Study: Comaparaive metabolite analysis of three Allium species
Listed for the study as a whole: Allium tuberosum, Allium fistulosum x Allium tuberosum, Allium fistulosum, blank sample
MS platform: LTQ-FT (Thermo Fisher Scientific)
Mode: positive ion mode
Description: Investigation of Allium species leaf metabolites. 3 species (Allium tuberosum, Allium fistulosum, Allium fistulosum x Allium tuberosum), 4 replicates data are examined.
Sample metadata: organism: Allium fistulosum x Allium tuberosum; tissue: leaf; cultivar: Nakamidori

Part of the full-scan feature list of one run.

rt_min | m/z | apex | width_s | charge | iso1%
54.41 | 998.296 | 3.1e4 | 77 | 1 | 84
54.41 | 797.602 | 2.0e4 | 25 | - | -
54.41 | 1115.343 | 1.6e4 | 32 | - | -
54.44 | 790.252 | 5.8e4 | 72 | 1 | 49
54.44 | 1074.315 | 3.7e4 | 82 | - | -
54.44 | 822.543 | 2.1e4 | 19 | - | -
54.44 | 798.167 | 1.6e4 | 62 | - | -
54.47 | 378.029 | 4.1e4 | 19 | - | -
54.47 | 308.001 | 3.3e4 | 21 | - | -
54.52 | 599.422 | 8.4e4 | 17 | - | -
54.52 | 382.030 | 2.5e4 | 10 | - | -
54.52 | 565.406 | 2.2e4 | 14 | - | -
54.55 | 1209.710 | 2.6e4 | 14 | 1 | 65
54.58 | 601.419 | 6.7e4 | 19 | 1 | 13
54.58 | 600.404 | 5.7e4 | 24 | - | -
54.58 | 853.253 | 1.8e4 | 62 | - | -
54.58 | 615.396 | 1.3e4 | 12 | - | -
54.61 | 601.428 | 5.1e4 | 16 | 1 | 47
54.61 | 1075.314 | 3.0e4 | 50 | - | -
54.61 | 1110.632 | 1.8e4 | 24 | 2 | 125
54.61 | 611.159 | 1.3e4 | 60 | - | -
54.64 | 705.213 | 1.3e4 | 27 | - | -
54.67 | 864.273 | 6.6e4 | 74 | - | -
54.67 | 644.209 | 3.2e4 | 72 | - | -
54.67 | 866.268 | 2.4e4 | 77 | - | -
54.67 | 815.218 | 1.8e4 | 96 | - | -
54.70 | 379.040 | 8.6e4 | 12 | - | -
54.73 | 808.562 | 3.3e4 | 21 | 1 | 54
54.73 | 822.578 | 1.9e4 | 21 | - | -
54.73 | 280.249 | 1.5e4 | 64 | - | -
54.76 | 628.186 | 3.8e4 | 74 | - | -
54.76 | 1146.336 | 1.7e4 | 54 | - | -
54.76 | 1037.278 | 1.5e4 | 52 | - | -
54.79 | 643.212 | 5.5e4 | 74 | - | -
54.79 | 851.257 | 4.6e4 | 72 | - | -
54.79 | 773.524 | 3.7e4 | 18 | 1 | 45
54.79 | 1215.575 | 3.3e4 | 20 | - | -
54.79 | 781.561 | 3.1e4 | 59 | 1 | 41
54.79 | 309.998 | 3.0e4 | 20 | - | -
54.79 | 702.201 | 1.7e4 | 9 | - | -
54.82 | 607.294 | 1.0e5 | 21 | 1 | 52
54.82 | 630.194 | 9.7e4 | 75 | - | -
54.82 | 701.401 | 1.7e4 | 30 | - | -
54.82 | 642.224 | 1.4e4 | 52 | - | -
54.82 | 966.304 | 1.3e4 | 20 | - | -
54.85 | 607.283 | 2.3e4 | 18 | 1 | 42
54.85 | 645.209 | 1.3e4 | 30 | - | -
54.88 | 1216.578 | 2.7e4 | 20 | - | -
54.88 | 594.159 | 1.5e4 | 32 | 1 | 58
54.88 | 1001.294 | 1.5e4 | 42 | - | -
54.88 | 743.196 | 1.4e4 | 25 | - | -
54.91 | 1123.719 | 3.5e4 | 21 | 1 | 56
54.91 | 702.202 | 1.5e4 | 9 | - | -
54.91 | 1223.783 | 1.4e4 | 9 | - | -
54.91 | 1254.544 | 1.4e4 | 25 | - | -
54.94 | 469.355 | 7.0e4 | 109 | 1 | 28
54.94 | 1141.668 | 6.9e4 | 72 | 1 | 32
54.94 | 780.557 | 6.2e4 | 62 | - | -
54.94 | 782.574 | 5.9e4 | 62 | - | -
54.94 | 1139.624 | 3.7e4 | 79 | - | -
54.94 | 629.185 | 1.6e4 | 11 | - | -
54.94 | 630.182 | 1.5e4 | 32 | - | -
54.97 | 235.183 | 9.5e4 | 11 | - | -
54.97 | 1124.651 | 6.4e4 | 81 | - | -
54.97 | 756.558 | 5.6e4 | 59 | - | -
54.97 | 1113.342 | 1.5e4 | 23 | 1 | 103
55.06 | 1101.668 | 3.8e4 | 15 | - | -
55.06 | 612.211 | 1.5e4 | 14 | - | -
55.08 | 553.254 | 2.5e4 | 20 | - | -
55.08 | 811.943 | 1.4e4 | 13 | - | -
55.11 | 378.025 | 2.1e4 | 10 | - | -
55.11 | 539.622 | 1.3e4 | 11 | - | -
55.13 | 843.457 | 3.5e4 | 15 | - | -
55.13 | 269.811 | 1.7e4 | 22 | - | -
55.13 | 852.396 | 1.6e4 | 13 | - | -
55.16 | 311.001 | 5.4e4 | 9 | - | -
55.16 | 1080.221 | 3.8e4 | 19 | 1 | 94
55.16 | 609.313 | 3.3e4 | 79 | - | -
55.16 | 810.471 | 1.9e4 | 9 | 2 | 79
55.16 | 309.990 | 1.8e4 | 12 | - | -
55.18 | 610.295 | 6.7e4 | 10 | - | -
55.18 | 811.376 | 3.5e4 | 10 | - | -
55.18 | 553.931 | 3.2e4 | 14 | - | -
55.18 | 811.875 | 1.4e4 | 21 | - | -
55.23 | 265.954 | 2.5e4 | 6 | - | -
55.26 | 478.987 | 6.7e4 | 19 | - | -
55.26 | 313.992 | 2.4e4 | 6 | - | -
55.26 | 1254.541 | 1.7e4 | 10 | - | -
55.28 | 307.994 | 2.5e4 | 46 | - | -
55.28 | 1115.524 | 1.3e4 | 39 | - | -
55.31 | 480.985 | 7.4e4 | 19 | 1 | 22
55.36 | 309.991 | 1.8e4 | 24 | - | -
55.36 | 534.939 | 1.7e4 | 30 | - | -
55.36 | 1115.022 | 1.5e4 | 21 | - | -
55.36 | 816.952 | 1.5e4 | 22 | - | -
55.38 | 553.932 | 2.4e4 | 12 | - | -
55.38 | 817.976 | 1.3e4 | 49 | - | -
55.41 | 236.184 | 6.1e4 | 7 | - | -
55.41 | 309.994 | 4.1e4 | 16 | - | -
55.41 | 814.973 | 3.4e4 | 42 | - | -
